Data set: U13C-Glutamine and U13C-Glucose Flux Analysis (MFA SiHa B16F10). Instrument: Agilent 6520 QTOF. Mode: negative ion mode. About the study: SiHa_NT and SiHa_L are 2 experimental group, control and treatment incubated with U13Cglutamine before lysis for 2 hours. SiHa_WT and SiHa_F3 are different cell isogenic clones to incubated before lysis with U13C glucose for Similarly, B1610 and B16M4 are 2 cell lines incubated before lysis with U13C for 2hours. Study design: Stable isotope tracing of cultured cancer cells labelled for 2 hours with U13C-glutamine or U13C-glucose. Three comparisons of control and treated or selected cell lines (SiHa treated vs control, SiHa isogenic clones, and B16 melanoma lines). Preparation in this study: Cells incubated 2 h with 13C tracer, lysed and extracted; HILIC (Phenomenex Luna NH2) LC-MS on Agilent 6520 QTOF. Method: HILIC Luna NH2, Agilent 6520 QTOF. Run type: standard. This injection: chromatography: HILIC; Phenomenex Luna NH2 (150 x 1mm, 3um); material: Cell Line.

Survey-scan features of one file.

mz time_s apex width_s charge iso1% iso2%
516.805 1494 1.2e3 7 - - -
211.077 1494 1.1e3 16 - - -
286.919 1494 1.1e3 46 - - -
296.892 1495 1.3e3 14 - - -
377.191 1495 1.1e3 96 - - -
225.049 1495 1.1e3 6 - - -
194.936 1496 2.1e3 19 - - -
516.802 1496 1.5e3 89 - - -
276.109 1496 1.1e3 6 - - -
440.878 1497 1.9e3 22 - - -
705.994 1497 1.3e3 71 - - -
276.886 1498 2.2e3 10 - - -
209.074 1498 1.5e3 17 - - -
235.928 1498 1.4e3 16 - - -
519.856 1498 1.1e3 20 - - -
314.888 1499 1.8e3 42 - - -
1008.662 1499 1.6e3 47 - - -
439.883 1499 9.6e2 32 - - -
593.783 1500 1.4e3 117 - - -
316.933 1501 1.7e3 63 - - -
577.823 1501 1.5e3 93 - - -
495.736 1501 1.4e3 15 - - -
390.871 1501 1.3e3 14 - - -
400.867 1501 1.0e3 26 - - -
392.966 1502 1.2e3 35 - - -
639.766 1502 1.1e3 8 - - -
413.054 1503 1.3e3 76 - - -
806.747 1503 9.3e2 25 - - -
806.985 1504 1.5e3 93 - - -
259.926 1505 1.6e3 27 - - -
596.786 1506 1.8e3 6 - - -
629.762 1506 1.1e3 4 - - -
468.857 1506 1.1e3 9 - - -
553.819 1507 2.2e3 95 - - -
210.976 1507 9.4e2 8 - - -
554.820 1508 1.7e3 100 - - -
314.991 1508 1.4e3 46 - - -
209.071 1508 1.3e3 8 - - -
260.923 1508 1.0e3 18 - - -
276.882 1509 2.2e3 6 1 23 -
672.753 1509 1.9e3 107 - - -
639.209 1509 1.9e3 37 - - -
296.891 1509 1.3e3 8 - - -
202.060 1509 1.3e3 42 - - -
314.987 1509 1.2e3 22 - - -
255.024 1509 9.9e2 13 - - -
295.894 1510 2.3e3 25 - - -
390.874 1510 1.4e3 7 - - -
211.076 1510 1.1e3 15 - - -
657.793 1510 9.4e2 91 - - -
257.934 1511 1.6e3 44 - - -
744.089 1511 1.0e3 53 - - -
356.999 1512 2.1e3 54 - - -
194.910 1513 1.6e3 13 - - -
1008.912 1513 1.4e3 44 - - -
209.074 1513 1.3e3 16 - - -
629.754 1513 1.2e3 6 - - -
286.052 1513 1.0e3 26 - - -
410.089 1513 1.0e3 33 - - -
516.954 1514 1.1e3 6 - - -
726.786 1514 9.7e2 58 - - -
391.970 1515 1.4e3 61 - - -
1009.164 1515 1.4e3 68 - - -
690.763 1515 1.3e3 27 - - -
175.167 1515 1.1e3 9 - - -
220.072 1515 9.3e2 24 - - -
410.886 1515 9.3e2 13 - - -
346.019 1515 9.3e2 15 - - -
432.269 1516 1.3e3 14 - - -
732.724 1516 9.9e2 108 - - -
248.976 1516 9.6e2 8 - - -
551.790 1518 2.0e3 57 - - -
390.871 1518 1.3e3 47 - - -
495.734 1518 1.2e3 22 - - -
468.853 1518 1.2e3 12 1 46 -
277.128 1519 1.3e3 5 - - -
452.821 1519 1.2e3 23 - - -
516.947 1519 9.9e2 8 - - -
286.057 1520 1.2e3 19 - - -
316.930 1522 9.8e2 6 - - -
255.019 1523 9.2e2 22 - - -
551.798 1524 1.8e3 6 - - -
1009.418 1526 9.5e2 26 - - -
296.890 1527 1.6e3 18 - - -
271.098 1529 1.7e3 14 - - -
440.878 1530 1.7e3 75 - - -
175.961 1530 1.4e3 32 - - -
639.206 1530 1.0e3 6 - - -
170.012 1530 9.3e2 14 - - -
210.977 1530 9.2e2 11 - - -
410.087 1531 1.6e3 9 - - -
318.151 1531 1.3e3 8 - - -
273.012 1531 1.1e3 9 - - -
448.989 1531 1.0e3 30 - - -
374.863 1532 1.6e3 22 - - -
654.746 1532 1.0e3 16 - - -
348.921 1533 1.7e3 68 - - -
313.899 1533 1.4e3 9 - - -
313.993 1534 2.0e3 188 - - -
551.793 1534 2.0e3 17 - - -
592.928 1534 1.4e3 105 - - -
296.088 1534 9.8e2 14 - - -
243.042 1534 9.7e2 8 - - -
314.891 1535 1.6e3 24 - - -
256.885 1535 9.9e2 10 - - -
254.030 1535 9.5e2 16 - - -
1008.914 1536 1.4e3 25 - - -
346.023 1536 1.2e3 25 - - -
332.005 1536 1.0e3 37 - - -
220.071 1536 9.6e2 19 - - -
332.994 1537 1.4e3 35 - - -
237.880 1537 1.0e3 10 - - -
410.593 1537 1.0e3 18 - - -
191.028 1538 1.8e3 10 - - -
273.017 1539 1.1e3 35 - - -
268.091 1539 9.4e2 33 - - -
632.797 1539 9.2e2 15 - - -
295.895 1540 2.4e3 30 - - -
339.904 1540 1.4e3 23 - - -
731.118 1540 1.4e3 36 - - -
631.790 1540 1.1e3 74 - - -
355.862 1541 1.5e3 46 - - -
254.916 1541 1.4e3 32 - - -
343.064 1541 1.0e3 34 - - -
670.705 1541 1.0e3 29 - - -
234.085 1541 9.6e2 4 - - -
596.787 1542 1.7e3 36 1 35 -
438.971 1542 1.5e3 27 - - -
537.815 1542 1.4e3 7 - - -
235.926 1542 1.3e3 55 - - -
209.076 1542 1.3e3 13 - - -
433.836 1542 1.3e3 51 - - -
202.062 1542 1.2e3 11 - - -
255.081 1542 9.9e2 24 - - -
593.787 1542 9.3e2 12 - - -
134.980 1542 9.2e2 64 - - -
655.780 1543 1.0e3 11 - - -
228.376 1543 1.0e3 24 - - -
272.891 1543 9.3e2 6 - - -
296.891 1544 1.5e3 10 - - -
705.994 1544 1.3e3 81 - - -
248.977 1544 1.1e3 15 - - -
286.059 1544 1.1e3 11 - - -
334.947 1544 9.3e2 22 - - -
300.477 1545 1.4e3 14 - - -
346.021 1545 1.2e3 25 - - -
146.033 1546 1.9e3 91 - - -
271.095 1546 1.6e3 31 - - -
208.941 1546 1.3e3 30 - - -
486.864 1546 9.5e2 29 - - -
256.967 1547 2.1e3 44 - - -
437.975 1547 1.9e3 16 - - -
334.149 1547 1.9e3 28 - - -
450.934 1547 1.8e3 9 - - -
410.091 1547 1.7e3 14 - - -
184.385 1547 9.6e2 18 - - -
516.945 1547 9.4e2 22 - - -
551.784 1548 2.2e3 8 - - -
252.928 1548 1.8e3 19 - - -
601.952 1548 1.3e3 18 - - -
254.026 1548 1.2e3 14 - - -
176.944 1548 1.1e3 6 - - -
332.892 1548 1.1e3 11 - - -
255.018 1549 9.6e2 11 - - -
273.018 1549 9.4e2 9 - - -
270.946 1550 2.1e3 43 - - -
366.065 1550 1.8e3 22 - - -
263.107 1550 1.7e3 11 - - -
240.876 1550 1.5e3 58 - - -
656.790 1550 1.4e3 49 - - -
340.987 1550 1.4e3 68 - - -
255.238 1550 1.1e3 48 - - -
330.910 1551 1.9e3 62 - - -
170.008 1551 1.2e3 17 - - -
260.926 1551 1.1e3 42 - - -
392.855 1551 9.3e2 8 - - -
823.290 1551 9.2e2 37 - - -
210.977 1552 1.2e3 30 - - -
726.788 1552 9.9e2 60 - - -
116.971 1553 1.1e3 9 - - -
674.764 1553 9.5e2 11 - - -
291.107 1555 2.1e3 75 - - -
191.025 1555 1.6e3 58 - - -
175.960 1555 1.3e3 11 - - -
654.746 1555 1.3e3 55 - - -
248.976 1555 1.0e3 10 - - -
551.792 1556 2.1e3 6 - - -
596.784 1556 1.9e3 22 - - -
313.904 1556 1.7e3 66 - - -
235.930 1556 1.2e3 8 - - -
392.858 1556 1.1e3 47 - - -
314.886 1557 2.0e3 8 - - -
202.061 1557 1.7e3 83 - - -
254.911 1558 1.5e3 12 - - -
339.901 1558 1.3e3 21 - - -
295.897 1559 2.3e3 14 - - -
257.932 1559 1.9e3 17 - - -
510.814 1559 9.4e2 44 - - -
313.901 1560 1.4e3 17 - - -
194.910 1561 1.7e3 35 - - -
516.945 1562 1.1e3 7 - - -
369.007 1562 9.8e2 33 - - -
690.764 1563 1.5e3 73 - - -
374.863 1563 1.4e3 7 - - -
273.016 1563 1.3e3 15 - - -
353.132 1563 1.2e3 8 - - -
296.891 1564 1.4e3 28 - - -
254.916 1564 1.2e3 8 - - -
786.750 1564 1.2e3 16 - - -
254.031 1564 1.2e3 9 - - -
673.756 1564 1.0e3 39 - - -
255.020 1564 1.0e3 13 - - -
468.853 1565 1.4e3 69 1 39 34
235.927 1565 1.3e3 12 - - -
613.790 1566 1.7e3 227 - - -
252.930 1566 1.5e3 35 - - -
220.071 1567 1.1e3 52 - - -
225.083 1567 9.6e2 9 - - -
551.787 1568 2.3e3 22 - - -
438.967 1568 1.3e3 16 - - -
211.078 1568 9.3e2 23 - - -
372.955 1569 1.9e3 68 - - -
629.752 1569 1.6e3 42 - - -
983.001 1569 1.2e3 66 - - -
821.175 1569 1.1e3 47 - - -
392.963 1569 1.1e3 26 - - -
346.018 1569 1.0e3 19 - - -
630.784 1570 2.1e3 26 - - -
276.883 1570 2.0e3 13 - - -
710.774 1570 9.4e2 87 - - -
410.088 1571 2.3e3 25 - - -
437.976 1571 2.1e3 46 - - -
332.003 1571 1.3e3 36 - - -
332.896 1571 1.3e3 36 - - -
374.860 1571 1.2e3 7 - - -
276.106 1571 1.0e3 22 - - -
580.820 1571 9.6e2 28 - - -
494.943 1571 9.6e2 39 - - -
316.933 1572 1.5e3 52 - - -
337.066 1572 9.4e2 10 - - -
168.972 1573 1.2e3 31 - - -
296.085 1573 1.2e3 11 - - -
516.799 1573 1.1e3 6 - - -
260.926 1573 1.1e3 42 - - -
968.005 1573 9.8e2 80 - - -
248.980 1574 1.1e3 43 - - -
339.904 1575 1.3e3 33 - - -
257.934 1576 1.6e3 9 - - -
438.972 1576 1.5e3 33 - - -
413.058 1577 1.1e3 12 - - -
553.814 1578 1.8e3 12 - - -
500.846 1578 9.2e2 27 - - -
416.877 1579 2.0e3 32 1 37 -
254.912 1579 1.4e3 13 - - -
337.066 1579 1.1e3 5 - - -
703.731 1580 2.3e3 36 2 48 -
391.970 1580 1.5e3 49 - - -
493.805 1580 1.3e3 104 - - -
510.812 1580 9.9e2 29 - - -
494.939 1580 9.7e2 26 - - -
516.950 1580 9.6e2 55 - - -
595.782 1581 2.3e3 31 - - -
357.001 1581 2.1e3 35 - - -
630.774 1581 1.9e3 8 - - -
291.110 1581 1.9e3 24 1 26 -
422.992 1581 1.4e3 7 - - -
254.029 1581 1.3e3 69 - - -
390.867 1581 9.8e2 8 - - -
450.937 1582 2.1e3 125 - - -
786.756 1582 1.4e3 75 - - -
286.918 1582 1.2e3 11 - - -
670.710 1582 1.1e3 20 - - -
517.843 1582 9.9e2 14 - - -
630.782 1583 1.9e3 12 1 53 -
508.817 1584 2.0e3 168 1 49 -
296.893 1584 1.5e3 25 - - -
313.905 1584 1.5e3 40 - - -
178.990 1584 1.2e3 60 - - -
175.964 1584 1.1e3 42 - - -
358.009 1584 1.1e3 65 - - -
261.132 1584 9.8e2 14 - - -
208.944 1584 9.2e2 11 - - -
596.784 1585 1.8e3 26 - - -
355.862 1585 1.4e3 49 - - -
340.991 1585 1.1e3 6 - - -
316.934 1586 1.6e3 26 - - -
332.990 1586 1.2e3 11 - - -
433.840 1586 1.2e3 36 - - -
392.964 1586 1.1e3 7 - - -
673.751 1586 1.0e3 26 - - -
629.758 1587 1.3e3 19 - - -
593.783 1587 1.3e3 73 - - -
374.866 1588 1.2e3 10 - - -
314.990 1589 1.5e3 78 - - -
208.941 1589 1.1e3 37 - - -
282.072 1589 1.1e3 16 - - -
170.010 1589 1.0e3 23 - - -
332.897 1589 9.5e2 17 - - -
332.006 1590 1.4e3 43 - - -
339.901 1590 1.3e3 13 - - -
708.784 1590 1.0e3 6 - - -
176.945 1590 1.0e3 10 - - -
287.051 1590 9.9e2 13 - - -
256.967 1591 2.4e3 50 - - -
422.997 1591 1.7e3 28 - - -
516.800 1591 1.3e3 14 - - -
821.180 1592 1.1e3 17 1 49 -
1130.125 1592 9.8e2 21 - - -
240.880 1592 9.8e2 15 - - -
262.082 1592 9.6e2 19 - - -
276.887 1593 2.2e3 55 - - -
263.106 1593 1.7e3 17 - - -
346.022 1593 1.2e3 26 - - -
433.834 1593 1.2e3 13 - - -
1129.793 1593 9.8e2 21 - - -
295.895 1594 2.4e3 60 - - -
404.986 1594 2.0e3 104 - - -
374.862 1595 1.4e3 16 - - -
314.897 1595 1.4e3 7 - - -
286.919 1595 1.3e3 19 - - -
1005.439 1595 9.9e2 6 - - -
806.977 1596 1.3e3 11 - - -
392.966 1596 1.1e3 11 - - -
373.870 1597 1.9e3 150 - - -
372.953 1597 1.9e3 23 - - -
332.996 1597 1.2e3 37 - - -
283.979 1597 1.1e3 38 - - -
311.065 1598 1.0e3 35 - - -
503.294 1598 1.0e3 9 - - -
211.081 1599 1.3e3 11 - - -
289.122 1599 1.1e3 10 - - -
436.214 1600 1.1e3 22 - - -
286.110 1600 9.8e2 24 - - -
133.008 1600 9.2e2 17 - - -
209.074 1601 1.6e3 29 - - -
460.260 1602 1.3e3 11 - - -
374.868 1602 1.1e3 15 - - -
565.316 1602 9.9e2 8 - - -
419.202 1602 9.2e2 10 - - -
502.305 1603 1.5e3 7 - - -
225.048 1603 9.8e2 14 - - -
270.944 1604 1.3e3 12 - - -
289.126 1604 1.1e3 10 - - -
430.248 1604 9.9e2 6 - - -
120.027 1604 9.5e2 7 - - -
475.284 1605 1.4e3 9 - - -
462.241 1605 1.3e3 15 - - -
1005.942 1605 1.1e3 13 - - -
220.070 1605 1.1e3 13 - - -
549.303 1605 1.0e3 12 - - -
435.224 1605 9.9e2 15 - - -
319.150 1605 9.4e2 24 - - -
366.163 1606 1.4e3 20 - - -
356.060 1606 1.0e3 10 - - -
571.274 1606 9.5e2 7 - - -
699.379 1607 1.1e3 5 - - -
516.285 1607 1.1e3 7 - - -
492.271 1607 1.0e3 6 - - -
461.253 1607 9.5e2 6 - - -
547.305 1607 9.5e2 6 - - -
405.218 1607 9.3e2 5 - - -
553.299 1607 9.3e2 6 - - -
391.209 1608 1.1e3 9 - - -
880.023 1608 1.1e3 77 - - -
446.248 1609 1.6e3 26 - - -
403.210 1609 1.4e3 25 - - -
591.337 1609 1.0e3 14 - - -
348.160 1609 1.0e3 28 - - -
534.302 1609 9.5e2 8 - - -
711.362 1609 9.2e2 9 - - -
318.155 1610 2.3e3 42 - - -
474.278 1610 1.5e3 11 - - -
401.084 1610 1.4e3 21 - - -
642.332 1610 1.3e3 9 - - -
433.258 1610 1.3e3 7 - - -
505.285 1610 1.1e3 13 - - -
389.221 1610 1.1e3 11 - - -
320.168 1610 9.9e2 13 - - -
631.330 1610 9.8e2 6 - - -
523.288 1610 9.8e2 4 - - -
544.274 1610 9.8e2 8 - - -
494.271 1610 9.7e2 10 - - -
448.262 1611 1.6e3 14 - - -
715.379 1611 1.5e3 8 - - -
687.359 1611 1.3e3 15 - - -
743.375 1611 1.2e3 11 - - -
521.294 1611 1.1e3 16 - - -
608.331 1611 1.1e3 15 - - -
624.343 1611 1.1e3 21 - - -
982.996 1611 1.0e3 20 - - -
517.296 1611 1.0e3 8 - - -
504.266 1611 9.8e2 8 - - -
478.264 1611 9.7e2 8 - - -
592.335 1612 1.4e3 13 - - -
717.380 1612 1.3e3 8 - - -
490.279 1612 1.3e3 25 - - -
661.355 1612 1.3e3 8 - - -
675.381 1612 1.2e3 23 - - -
741.403 1612 1.2e3 8 - - -
693.389 1612 1.1e3 7 - - -
